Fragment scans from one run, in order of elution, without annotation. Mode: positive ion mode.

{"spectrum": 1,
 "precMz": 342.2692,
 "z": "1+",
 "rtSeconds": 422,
 "peaks": [[55.0559, 4], [60.0826, 7], [69.0717, 8], [83.0874, 4], [85.0303, 85], [99.0461, 53], [283.1939, 5], [342.2690, 100]]}

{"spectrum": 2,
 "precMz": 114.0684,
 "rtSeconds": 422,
 "peaks": [[68.0512, 11], [69.0716, 2], [72.0463, 2], [72.9389, 8], [79.0560, 1], [83.0872, 2], [86.0620, 3], [86.0732, 10], [90.9496, 3], [91.0027, 5], [96.0466, 1], [96.0827, 2], [104.0838, 3], [114.0682, 100]]}

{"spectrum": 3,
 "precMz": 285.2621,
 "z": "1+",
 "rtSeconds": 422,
 "peaks": [[81.0717, 25], [83.0875, 10], [93.0720, 16], [95.0875, 29], [107.0877, 12], [109.1032, 13], [121.1032, 11], [133.1035, 11], [135.1190, 10], [149.1349, 23], [175.1508, 17], [189.1670, 15], [203.1825, 12], [285.2622, 100]]}

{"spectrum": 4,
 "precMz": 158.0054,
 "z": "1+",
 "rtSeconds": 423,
 "peaks": [[78.9989, 11], [97.0096, 38], [106.9940, 24], [120.0256, 4], [125.0047, 100], [130.0100, 5], [148.0207, 13]]}

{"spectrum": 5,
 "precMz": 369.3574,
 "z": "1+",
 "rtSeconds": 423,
 "peaks": [[67.0561, 9], [69.0717, 9], [81.0718, 21], [83.0874, 9], [93.0719, 8], [95.0875, 22], [105.0720, 11], [107.0875, 8], [109.1032, 16], [133.1031, 7], [135.1190, 12], [147.1191, 23], [161.1349, 19], [369.3571, 100]]}

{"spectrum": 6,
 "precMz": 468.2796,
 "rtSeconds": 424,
 "peaks": [[55.0557, 3], [69.0716, 3], [76.0232, 4], [81.0716, 4], [83.0871, 4], [84.0826, 5], [95.0873, 5], [120.0827, 5], [153.1048, 4], [278.2519, 20], [296.2629, 24], [308.0949, 6], [314.2737, 9], [468.2785, 100]]}

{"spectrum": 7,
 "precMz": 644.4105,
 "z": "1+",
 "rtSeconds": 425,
 "peaks": [[81.0719, 33], [95.0876, 38], [121.1032, 34], [135.1191, 23], [147.1193, 25], [149.1350, 24], [157.0884, 27], [397.3167, 33], [415.3266, 79], [433.3376, 88], [451.3485, 94], [591.3601, 26], [627.3791, 35], [644.4118, 100]]}

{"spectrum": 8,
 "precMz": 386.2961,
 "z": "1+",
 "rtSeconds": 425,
 "peaks": [[55.0560, 7], [60.0825, 11], [67.0561, 13], [81.0718, 17], [83.0875, 11], [85.0303, 19], [95.0875, 37], [97.1033, 3], [109.1033, 28], [123.1191, 5], [144.1041, 3], [165.1665, 7], [183.1774, 6], [386.2954, 100]]}

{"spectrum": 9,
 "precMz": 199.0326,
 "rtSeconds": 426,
 "peaks": [[74.0983, 14], [78.9989, 10], [97.0096, 20], [100.0777, 4], [106.9940, 44], [125.0046, 100], [128.9530, 6], [130.0101, 4], [146.9635, 5], [148.0209, 8], [158.0053, 44], [176.0161, 36]]}

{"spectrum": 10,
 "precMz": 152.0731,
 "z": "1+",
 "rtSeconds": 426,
 "peaks": [[88.0062, 29], [97.0115, 26], [110.0621, 81], [111.0223, 23], [111.0461, 4], [115.9660, 6], [133.9765, 4], [134.0619, 4], [152.0730, 100]]}

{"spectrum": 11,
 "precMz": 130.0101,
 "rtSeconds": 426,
 "peaks": [[78.9989, 10], [84.0463, 25], [84.0827, 36], [85.0089, 4], [97.0096, 100], [120.0257, 38]]}

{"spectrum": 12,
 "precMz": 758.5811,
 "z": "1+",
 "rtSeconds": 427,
 "peaks": [[60.0825, 9], [86.0984, 39], [125.0019, 25], [184.0763, 100], [758.5803, 66]]}

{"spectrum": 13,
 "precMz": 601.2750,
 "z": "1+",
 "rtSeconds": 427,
 "peaks": [[212.1331, 5], [225.1056, 9], [239.1213, 7], [240.1289, 6], [243.1164, 9], [255.1166, 6], [257.1320, 5], [271.1480, 7], [285.1275, 10], [299.1435, 100], [300.1504, 7], [301.1590, 19], [303.1383, 23], [601.2742, 33]]}

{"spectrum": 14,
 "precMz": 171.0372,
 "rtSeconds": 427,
 "peaks": [[55.0559, 9], [72.0462, 42], [78.9990, 15], [83.0874, 11], [89.0729, 46], [97.0096, 90], [120.0257, 43], [130.0101, 42], [130.9687, 5], [148.0208, 100], [148.9794, 20], [171.0366, 8]]}

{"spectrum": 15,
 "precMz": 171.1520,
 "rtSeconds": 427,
 "peaks": [[55.0559, 8], [72.0462, 43], [78.9989, 15], [83.0874, 13], [89.0729, 47], [97.0096, 92], [107.9525, 5], [120.0257, 46], [125.9630, 7], [130.0101, 43], [130.9686, 9], [148.0208, 100], [148.9793, 31], [171.1519, 72]]}

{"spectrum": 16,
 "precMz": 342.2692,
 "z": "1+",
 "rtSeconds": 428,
 "peaks": [[60.0825, 11], [85.0303, 100], [342.2688, 71]]}

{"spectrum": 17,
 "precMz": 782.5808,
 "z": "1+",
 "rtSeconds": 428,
 "peaks": [[60.0825, 9], [71.0748, 4], [86.0984, 39], [125.0019, 26], [184.0762, 100], [782.5803, 67]]}

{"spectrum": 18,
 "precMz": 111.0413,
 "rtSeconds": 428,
 "peaks": [[68.0512, 5], [83.0623, 6], [87.0060, 37], [88.0062, 100], [96.0114, 6], [97.0115, 82], [99.0152, 9], [106.0169, 6]]}

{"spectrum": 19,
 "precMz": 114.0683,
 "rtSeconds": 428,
 "peaks": [[55.0561, 1], [58.0668, 2], [68.0513, 11], [69.0717, 2], [72.0825, 1], [72.9389, 8], [86.0619, 3], [86.0732, 10], [90.9495, 3], [91.0030, 8], [96.0464, 1], [100.0079, 2], [104.0839, 2], [114.0682, 100]]}

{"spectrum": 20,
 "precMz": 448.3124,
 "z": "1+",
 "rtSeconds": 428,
 "peaks": [[81.0718, 5], [107.0875, 6], [145.1034, 25], [147.1190, 6], [149.1348, 9], [159.1194, 5], [199.1512, 7], [201.1669, 5], [213.1669, 5], [309.2621, 28], [337.2576, 7], [355.2684, 9], [430.3012, 6], [448.3123, 100]]}

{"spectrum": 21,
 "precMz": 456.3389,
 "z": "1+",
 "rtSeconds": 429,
 "peaks": [[55.0559, 3], [60.0825, 13], [67.0560, 5], [79.0561, 3], [81.0718, 5], [85.0303, 62], [93.0718, 5], [95.0876, 4], [107.0876, 4], [121.1033, 9], [135.1191, 6], [144.1042, 4], [277.2205, 6], [456.3387, 100]]}

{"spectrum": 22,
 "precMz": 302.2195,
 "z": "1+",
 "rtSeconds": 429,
 "peaks": [[55.0559, 19], [67.0560, 39], [69.0717, 31], [81.0717, 73], [83.0874, 23], [95.0875, 70], [109.1032, 52], [119.0875, 18], [133.1033, 21], [165.1664, 96], [189.1666, 60], [207.1774, 55], [285.1924, 100], [302.2192, 36]]}

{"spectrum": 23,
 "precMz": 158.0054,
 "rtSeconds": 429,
 "peaks": [[78.9988, 13], [97.0096, 44], [106.9939, 26], [120.0257, 4], [125.0046, 100], [130.0101, 4], [148.0207, 12]]}

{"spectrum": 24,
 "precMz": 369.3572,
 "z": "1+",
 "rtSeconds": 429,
 "peaks": [[67.0560, 9], [69.0717, 8], [81.0717, 19], [83.0875, 10], [93.0718, 8], [95.0875, 20], [105.0719, 9], [107.0875, 10], [109.1032, 17], [133.1034, 9], [135.1190, 13], [147.1189, 22], [161.1349, 15], [369.3569, 100]]}

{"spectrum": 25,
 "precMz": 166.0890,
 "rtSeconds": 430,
 "peaks": [[84.9616, 11], [103.0563, 5], [120.0828, 100], [142.9691, 23], [166.0886, 7]]}

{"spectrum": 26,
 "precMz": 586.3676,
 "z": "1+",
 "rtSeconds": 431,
 "peaks": [[81.0718, 16], [93.0719, 13], [95.0875, 18], [107.0876, 13], [121.1033, 14], [135.1190, 19], [141.0204, 20], [161.1350, 17], [357.2840, 100], [375.2953, 29], [533.3192, 42], [551.3292, 17], [569.3407, 18], [586.3690, 19]]}

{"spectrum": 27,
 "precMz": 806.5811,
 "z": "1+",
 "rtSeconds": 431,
 "peaks": [[60.0825, 8], [71.0748, 5], [86.0984, 42], [125.0020, 27], [184.0762, 100], [806.5807, 65]]}

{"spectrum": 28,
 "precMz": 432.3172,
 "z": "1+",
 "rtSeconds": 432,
 "peaks": [[76.0412, 15], [81.0718, 8], [95.0875, 7], [107.0876, 8], [109.1032, 6], [119.0875, 6], [133.1032, 8], [135.1192, 6], [158.0834, 6], [201.1667, 9], [321.2617, 7], [339.2724, 9], [414.3061, 100], [432.3176, 40]]}

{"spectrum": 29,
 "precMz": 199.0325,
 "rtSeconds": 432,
 "peaks": [[74.0983, 14], [78.9989, 8], [97.0096, 22], [106.9940, 39], [125.0046, 100], [128.9529, 7], [130.0098, 6], [146.9635, 5], [148.0207, 8], [158.0053, 45], [176.0161, 39]]}

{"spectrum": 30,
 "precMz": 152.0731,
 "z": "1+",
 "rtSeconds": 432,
 "peaks": [[79.0007, 4], [88.0062, 40], [97.0115, 32], [100.0163, 5], [110.0621, 86], [111.0223, 27], [115.9661, 9], [133.9768, 5], [152.0730, 100]]}

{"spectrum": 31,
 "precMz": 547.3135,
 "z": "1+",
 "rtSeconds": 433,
 "peaks": [[76.0411, 36], [81.0717, 18], [121.1032, 15], [147.1191, 18], [158.0837, 16], [161.1351, 15], [201.1666, 21], [215.1821, 15], [321.2630, 15], [339.2744, 29], [414.3057, 100], [432.3165, 99], [449.3424, 29], [547.3126, 30]]}

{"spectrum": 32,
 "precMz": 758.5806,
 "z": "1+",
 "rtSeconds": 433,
 "peaks": [[60.0825, 8], [86.0983, 38], [125.0019, 24], [184.0762, 100], [758.5800, 65]]}

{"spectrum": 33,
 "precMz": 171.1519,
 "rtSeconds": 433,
 "peaks": [[55.0559, 7], [72.0462, 42], [78.9989, 14], [83.0875, 10], [89.0729, 47], [97.0096, 81], [107.9524, 6], [120.0256, 43], [125.9633, 5], [130.0100, 37], [130.9685, 9], [148.0207, 100], [148.9794, 27], [171.1518, 66]]}

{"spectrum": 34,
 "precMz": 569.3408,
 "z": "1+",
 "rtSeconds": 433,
 "peaks": [[81.0720, 13], [95.0874, 12], [107.0877, 10], [119.0875, 8], [121.1032, 10], [133.1031, 10], [135.1188, 12], [141.0204, 12], [161.1347, 12], [201.1670, 10], [215.1823, 10], [357.2838, 100], [375.2939, 23], [533.3210, 27]]}

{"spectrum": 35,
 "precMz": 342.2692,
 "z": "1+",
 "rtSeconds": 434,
 "peaks": [[60.0825, 11], [85.0303, 100], [342.2690, 76]]}

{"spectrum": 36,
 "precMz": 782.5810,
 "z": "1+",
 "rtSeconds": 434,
 "peaks": [[60.0825, 8], [71.0748, 4], [86.0983, 40], [125.0019, 25], [184.0762, 100], [782.5800, 72]]}

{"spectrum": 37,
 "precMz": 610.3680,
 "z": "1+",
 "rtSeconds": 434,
 "peaks": [[76.0412, 46], [81.0718, 17], [93.0718, 10], [95.0875, 14], [107.0875, 11], [109.1031, 10], [121.1032, 12], [135.1189, 14], [323.2781, 29], [341.2890, 21], [416.3217, 100], [434.3328, 96], [592.3569, 22], [610.3685, 18]]}

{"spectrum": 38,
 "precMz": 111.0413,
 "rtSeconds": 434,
 "peaks": [[83.0623, 6], [87.0060, 36], [88.0062, 100], [96.0112, 5], [97.0116, 85], [99.0155, 10], [106.0168, 7]]}

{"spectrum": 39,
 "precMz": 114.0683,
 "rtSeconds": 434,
 "peaks": [[55.0195, 1], [68.0513, 10], [69.0348, 1], [69.0717, 2], [72.0463, 2], [72.9389, 9], [83.0872, 1], [86.0619, 2], [86.0732, 9], [90.9497, 3], [91.0032, 6], [100.0081, 2], [104.0839, 2], [114.0683, 100]]}

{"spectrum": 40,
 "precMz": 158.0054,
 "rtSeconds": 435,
 "peaks": [[78.9988, 12], [97.0096, 41], [106.9939, 24], [120.0256, 5], [125.0046, 100], [130.0099, 5], [148.0207, 14]]}

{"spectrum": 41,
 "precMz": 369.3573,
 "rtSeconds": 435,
 "peaks": [[70.9969, 8], [81.0718, 10], [95.0875, 10], [98.0079, 100], [109.1033, 7], [135.1189, 6], [147.1191, 11], [156.0502, 29], [161.1349, 9], [187.0930, 9], [213.0725, 11], [250.1626, 6], [285.2003, 6], [369.3569, 49]]}

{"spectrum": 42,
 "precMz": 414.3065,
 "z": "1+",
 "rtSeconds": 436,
 "peaks": [[76.0412, 14], [81.0718, 8], [93.0718, 8], [95.0875, 8], [105.0720, 6], [107.0875, 10], [119.0876, 6], [121.1033, 7], [133.1031, 7], [145.1035, 5], [147.1191, 6], [321.2625, 6], [339.2737, 9], [414.3063, 100]]}

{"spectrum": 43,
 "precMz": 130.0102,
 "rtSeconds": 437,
 "peaks": [[78.9989, 9], [84.0463, 26], [84.0827, 36], [85.0087, 6], [97.0096, 100], [120.0257, 36]]}

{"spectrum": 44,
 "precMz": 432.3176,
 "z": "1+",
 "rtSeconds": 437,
 "peaks": [[76.0412, 13], [81.0718, 9], [93.0719, 8], [95.0876, 8], [105.0720, 6], [107.0876, 9], [119.0876, 6], [121.1033, 7], [133.1031, 7], [147.1193, 7], [321.2628, 7], [339.2732, 9], [414.3063, 100], [432.3176, 23]]}

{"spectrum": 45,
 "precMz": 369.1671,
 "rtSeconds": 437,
 "peaks": [[70.9969, 7], [81.0718, 8], [95.0875, 7], [98.0079, 100], [109.1032, 7], [135.1190, 6], [147.1192, 9], [156.0502, 33], [161.1351, 7], [187.0928, 8], [213.0724, 9], [250.1628, 5], [285.2007, 6], [312.1418, 6]]}

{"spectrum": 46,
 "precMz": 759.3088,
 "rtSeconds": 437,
 "peaks": [[60.0825, 9], [86.0984, 37], [125.0020, 24], [184.0763, 100], [185.0798, 6], [573.2226, 8], [759.3080, 23]]}

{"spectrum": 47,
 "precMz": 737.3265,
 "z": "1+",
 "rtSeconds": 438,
 "peaks": [[70.9967, 7], [84.0826, 6], [98.0080, 15], [126.0393, 7], [156.0502, 100], [187.0928, 33], [213.0725, 42], [250.1620, 4], [284.1471, 11], [312.1423, 40], [426.1910, 11], [737.3218, 42]]}

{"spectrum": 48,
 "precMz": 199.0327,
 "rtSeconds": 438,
 "peaks": [[74.0983, 12], [78.9989, 11], [97.0096, 22], [106.9940, 44], [125.0046, 100], [128.9528, 5], [130.0101, 5], [146.9637, 6], [148.0208, 9], [158.0053, 48], [176.0161, 39]]}

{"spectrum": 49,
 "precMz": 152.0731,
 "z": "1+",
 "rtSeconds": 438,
 "peaks": [[79.0007, 5], [88.0062, 42], [97.0115, 38], [100.0165, 4], [110.0621, 89], [111.0223, 34], [115.9662, 10], [133.9766, 5], [138.9822, 4], [152.0730, 100]]}

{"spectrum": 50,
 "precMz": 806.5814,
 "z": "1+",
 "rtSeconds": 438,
 "peaks": [[60.0825, 10], [71.0748, 5], [86.0984, 45], [125.0019, 25], [184.0762, 100], [806.5804, 73]]}

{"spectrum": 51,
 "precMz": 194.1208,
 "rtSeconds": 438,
 "peaks": [[58.0669, 21], [107.0512, 8], [135.0462, 69], [141.9725, 5], [170.9755, 6], [194.1206, 100]]}

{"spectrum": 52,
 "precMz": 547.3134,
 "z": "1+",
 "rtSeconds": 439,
 "peaks": [[76.0412, 32], [81.0717, 13], [95.0874, 12], [107.0875, 17], [109.1031, 12], [121.1031, 12], [133.1034, 12], [201.1666, 17], [321.2626, 16], [339.2756, 17], [414.3061, 83], [432.3170, 100], [449.3430, 22], [450.3270, 16]]}

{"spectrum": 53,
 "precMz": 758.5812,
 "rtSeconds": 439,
 "peaks": [[60.0825, 8], [86.0984, 37], [125.0020, 22], [184.0763, 100], [758.5803, 66]]}

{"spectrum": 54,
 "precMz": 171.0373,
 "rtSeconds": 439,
 "peaks": [[55.0560, 9], [72.0462, 37], [78.9989, 13], [83.0875, 10], [89.0729, 45], [97.0096, 78], [102.0151, 4], [120.0257, 39], [130.0101, 36], [143.0418, 4], [148.0208, 100], [148.9794, 12], [171.0370, 9]]}

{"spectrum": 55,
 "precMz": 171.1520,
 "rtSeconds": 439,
 "peaks": [[55.0559, 9], [72.0462, 45], [78.9989, 15], [83.0874, 12], [89.0729, 44], [89.9419, 6], [97.0096, 85], [120.0257, 44], [125.9630, 6], [130.0101, 38], [130.9686, 10], [148.0208, 100], [148.9793, 32], [171.1518, 71]]}

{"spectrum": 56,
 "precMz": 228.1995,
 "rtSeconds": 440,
 "peaks": [[55.0560, 30], [55.9361, 55], [67.0561, 36], [81.0718, 47], [83.0874, 40], [95.0875, 100], [109.1032, 53], [128.9529, 34], [146.9637, 42], [163.9428, 73], [175.1508, 60], [181.9536, 84], [186.9592, 64], [193.1615, 34]]}

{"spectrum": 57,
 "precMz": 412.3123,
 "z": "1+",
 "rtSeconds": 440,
 "peaks": [[60.0825, 12], [67.0561, 6], [69.0717, 4], [81.0717, 6], [85.0304, 78], [86.0983, 4], [93.0718, 6], [95.0876, 10], [109.1036, 4], [144.1042, 5], [184.0760, 4], [371.2701, 12], [371.7730, 6], [412.3121, 100]]}

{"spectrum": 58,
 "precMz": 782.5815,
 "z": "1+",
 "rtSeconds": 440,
 "peaks": [[60.0825, 8], [86.0984, 40], [125.0020, 25], [184.0763, 100], [782.5804, 64]]}

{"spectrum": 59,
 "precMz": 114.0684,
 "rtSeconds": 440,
 "peaks": [[55.0559, 1], [58.0667, 2], [68.0513, 10], [69.0717, 1], [72.0463, 2], [72.9389, 9], [79.0562, 1], [86.0621, 2], [86.0732, 9], [90.9497, 4], [91.0031, 7], [100.0080, 2], [104.0838, 1], [114.0683, 100]]}

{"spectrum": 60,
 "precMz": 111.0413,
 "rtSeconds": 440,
 "peaks": [[79.0007, 5], [83.0625, 6], [87.0060, 38], [88.0062, 100], [96.0113, 9], [97.0116, 80], [99.0151, 11], [100.0134, 5], [106.0168, 7]]}

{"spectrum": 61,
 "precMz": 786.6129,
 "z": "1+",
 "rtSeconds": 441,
 "peaks": [[60.0825, 9], [86.0984, 40], [125.0019, 25], [184.0763, 100], [786.6086, 55]]}

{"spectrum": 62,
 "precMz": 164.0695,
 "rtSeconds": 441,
 "peaks": [[82.0157, 12], [100.0264, 100], [118.0370, 71], [118.0672, 6], [123.0426, 21], [131.9765, 5], [136.0776, 5], [140.9746, 13], [140.9848, 6], [141.0529, 16], [146.0836, 7], [164.0730, 11]]}

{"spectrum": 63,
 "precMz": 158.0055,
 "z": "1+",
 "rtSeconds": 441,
 "peaks": [[78.9989, 12], [97.0097, 45], [106.9941, 24], [120.0257, 4], [125.0048, 100], [130.0101, 5], [148.0209, 14]]}

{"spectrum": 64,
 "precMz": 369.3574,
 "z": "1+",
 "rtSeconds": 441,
 "peaks": [[69.0717, 9], [81.0718, 19], [93.0719, 8], [95.0875, 20], [105.0720, 10], [107.0875, 8], [109.1033, 19], [119.0877, 9], [121.1035, 7], [133.1031, 8], [135.1190, 13], [147.1191, 23], [161.1350, 17], [369.3571, 100]]}

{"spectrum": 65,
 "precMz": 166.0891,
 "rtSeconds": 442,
 "peaks": [[84.9617, 11], [103.0562, 5], [120.0829, 100], [142.9693, 25], [166.0888, 7]]}

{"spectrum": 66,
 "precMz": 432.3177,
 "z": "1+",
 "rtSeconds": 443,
 "peaks": [[76.0412, 14], [81.0717, 9], [93.0718, 7], [95.0874, 8], [107.0875, 11], [121.1031, 7], [135.1189, 7], [147.1191, 7], [159.1191, 7], [161.1348, 6], [321.2625, 6], [339.2736, 9], [414.3061, 100], [432.3168, 24]]}

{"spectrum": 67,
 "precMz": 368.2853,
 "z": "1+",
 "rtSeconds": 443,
 "peaks": [[60.0825, 13], [67.0560, 4], [81.0718, 6], [85.0303, 100], [368.2850, 92]]}

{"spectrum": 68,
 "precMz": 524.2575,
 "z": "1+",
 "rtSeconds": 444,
 "peaks": [[148.0057, 9], [150.0019, 9], [173.0625, 13], [184.0767, 8], [191.1096, 9], [197.0990, 19], [215.1100, 43], [225.1306, 19], [243.1420, 17], [267.1784, 56], [285.1893, 100], [331.1950, 48], [461.2235, 94], [507.2340, 8]]}

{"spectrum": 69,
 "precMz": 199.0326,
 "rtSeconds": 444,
 "peaks": [[74.0982, 15], [78.9988, 10], [97.0096, 22], [100.0776, 4], [106.9939, 42], [125.0046, 100], [128.9528, 6], [130.0100, 4], [146.9634, 6], [148.0208, 10], [158.0052, 46], [176.0161, 37]]}

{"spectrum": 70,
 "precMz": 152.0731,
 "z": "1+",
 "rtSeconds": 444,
 "peaks": [[79.0006, 4], [88.0062, 47], [97.0115, 42], [100.0162, 7], [110.0621, 91], [111.0223, 41], [115.9660, 10], [133.9768, 7], [152.0729, 100]]}

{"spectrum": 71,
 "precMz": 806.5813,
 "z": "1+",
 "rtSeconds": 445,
 "peaks": [[60.0825, 9], [86.0984, 43], [125.0019, 25], [184.0762, 100], [806.5803, 66]]}

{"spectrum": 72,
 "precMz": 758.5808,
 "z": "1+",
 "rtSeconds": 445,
 "peaks": [[60.0825, 7], [86.0984, 36], [125.0019, 22], [184.0762, 100], [758.5800, 58]]}

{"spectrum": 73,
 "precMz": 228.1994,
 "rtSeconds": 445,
 "peaks": [[55.0559, 30], [55.9360, 27], [67.0560, 44], [81.0717, 47], [83.0874, 41], [95.0875, 100], [97.1031, 28], [109.1032, 50], [163.9426, 36], [175.1508, 61], [181.9535, 44], [186.9590, 30], [193.1616, 37], [228.1998, 24]]}

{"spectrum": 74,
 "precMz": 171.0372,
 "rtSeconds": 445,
 "peaks": [[55.0559, 7], [72.0462, 43], [78.9989, 16], [83.0874, 12], [89.0729, 52], [89.9418, 5], [97.0096, 86], [120.0257, 46], [130.0100, 36], [130.9687, 5], [148.0207, 100], [148.9794, 17], [171.0370, 10]]}

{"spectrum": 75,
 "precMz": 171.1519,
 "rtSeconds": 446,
 "peaks": [[55.0559, 10], [72.0462, 44], [78.9988, 15], [83.0874, 13], [89.0729, 51], [97.0096, 85], [107.9525, 6], [120.0256, 46], [125.9631, 7], [130.0100, 36], [130.9684, 9], [148.0207, 100], [148.9794, 28], [171.1517, 66]]}

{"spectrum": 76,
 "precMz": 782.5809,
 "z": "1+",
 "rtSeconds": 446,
 "peaks": [[60.0825, 9], [86.0983, 42], [125.0019, 23], [184.0762, 100], [782.5800, 69]]}

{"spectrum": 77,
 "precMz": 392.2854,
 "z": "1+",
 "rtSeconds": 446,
 "peaks": [[60.0825, 13], [67.0560, 9], [79.0561, 7], [81.0718, 7], [85.0303, 62], [91.0562, 5], [93.0718, 8], [95.0873, 5], [105.0718, 3], [107.0874, 5], [119.0874, 5], [133.1033, 3], [144.1040, 4], [392.2849, 100]]}

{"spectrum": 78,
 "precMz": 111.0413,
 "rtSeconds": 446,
 "peaks": [[83.0624, 7], [87.0060, 51], [88.0061, 100], [96.0113, 5], [97.0115, 82], [99.0154, 12], [100.0133, 6], [106.0168, 4]]}

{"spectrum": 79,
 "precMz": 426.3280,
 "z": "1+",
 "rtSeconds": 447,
 "peaks": [[81.0717, 7], [95.0876, 9], [98.0079, 26], [105.0719, 8], [107.0874, 9], [119.0877, 9], [145.1031, 11], [147.1188, 7], [171.1199, 7], [185.1352, 7], [355.2685, 100], [373.2791, 63], [391.2888, 9], [426.3284, 58]]}

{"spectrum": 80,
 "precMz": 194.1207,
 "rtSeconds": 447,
 "peaks": [[58.0668, 20], [107.0512, 6], [111.9702, 2], [135.0461, 59], [141.9724, 5], [149.0620, 3], [170.9753, 6], [194.1204, 100]]}

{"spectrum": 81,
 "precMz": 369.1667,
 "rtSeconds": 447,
 "peaks": [[70.9968, 5], [98.0079, 100], [116.0185, 6], [138.0392, 4], [155.0297, 12], [187.0928, 5], [250.1626, 6], [285.2001, 5]]}

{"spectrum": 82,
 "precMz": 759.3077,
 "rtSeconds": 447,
 "peaks": [[60.0825, 9], [86.0983, 38], [125.0019, 25], [184.0762, 100], [185.0797, 5], [573.2224, 24], [701.2653, 12], [759.3074, 79]]}

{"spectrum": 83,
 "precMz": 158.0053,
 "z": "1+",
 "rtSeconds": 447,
 "peaks": [[78.9989, 11], [97.0096, 43], [106.9939, 24], [120.0256, 5], [125.0046, 100], [130.0100, 6], [148.0207, 15]]}

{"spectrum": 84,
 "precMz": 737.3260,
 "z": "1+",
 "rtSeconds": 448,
 "peaks": [[98.0079, 86], [116.0185, 38], [138.0393, 24], [155.0297, 100], [156.0501, 17], [169.0819, 15], [187.0928, 38], [195.0615, 9], [213.0723, 32], [250.1627, 9], [284.1468, 23], [312.1421, 51], [426.1906, 35], [737.3252, 73]]}

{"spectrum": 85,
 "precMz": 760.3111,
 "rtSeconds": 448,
 "peaks": [[60.0825, 8], [86.0983, 36], [125.0019, 25], [184.0762, 100], [185.0797, 8], [574.2256, 11], [702.2678, 7], [760.3105, 45]]}

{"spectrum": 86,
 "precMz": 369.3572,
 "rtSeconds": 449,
 "peaks": [[70.9968, 6], [98.0079, 100], [116.0185, 6], [138.0395, 5], [155.0297, 14], [187.0929, 5], [250.1628, 6], [285.2001, 5], [312.1422, 5], [369.3572, 10]]}

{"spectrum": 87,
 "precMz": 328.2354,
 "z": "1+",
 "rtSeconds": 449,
 "peaks": [[62.0617, 12], [67.0560, 43], [69.0717, 22], [72.0825, 17], [79.0560, 22], [81.0718, 32], [93.0718, 33], [95.0874, 33], [107.0876, 23], [109.1032, 15], [121.1031, 24], [310.2425, 27], [311.2085, 100], [328.2330, 52]]}

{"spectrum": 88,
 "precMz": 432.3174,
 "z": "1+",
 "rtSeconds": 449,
 "peaks": [[76.0411, 17], [81.0717, 10], [93.0718, 7], [95.0875, 8], [107.0876, 9], [121.1034, 8], [133.1034, 9], [135.1187, 8], [147.1188, 7], [159.1192, 8], [321.2621, 9], [339.2727, 9], [414.3060, 100], [432.3182, 25]]}

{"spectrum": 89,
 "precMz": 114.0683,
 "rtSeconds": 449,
 "peaks": [[68.0512, 12], [69.0717, 2], [72.0460, 2], [72.9390, 11], [83.0875, 2], [86.0618, 2], [86.0732, 11], [90.9495, 4], [91.0031, 6], [96.0459, 1], [100.0080, 2], [104.0838, 3], [108.9606, 1], [114.0682, 100]]}

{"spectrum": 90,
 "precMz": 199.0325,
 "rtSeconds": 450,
 "peaks": [[74.0983, 14], [78.9989, 9], [97.0096, 22], [100.0775, 5], [106.9939, 41], [125.0046, 100], [128.9527, 7], [130.0098, 5], [146.9637, 6], [148.0208, 9], [158.0053, 42], [176.0161, 37]]}

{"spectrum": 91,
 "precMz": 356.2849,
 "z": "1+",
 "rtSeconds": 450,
 "peaks": [[55.0559, 4], [60.0825, 12], [69.0717, 5], [83.0874, 4], [85.0303, 100], [97.1031, 5], [356.2845, 92]]}

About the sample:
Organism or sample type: Homo sapiens
Study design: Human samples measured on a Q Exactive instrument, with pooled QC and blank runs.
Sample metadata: method: Q Exactive
Study: data grenoble-08-06-2020-blabla
Tags: chu
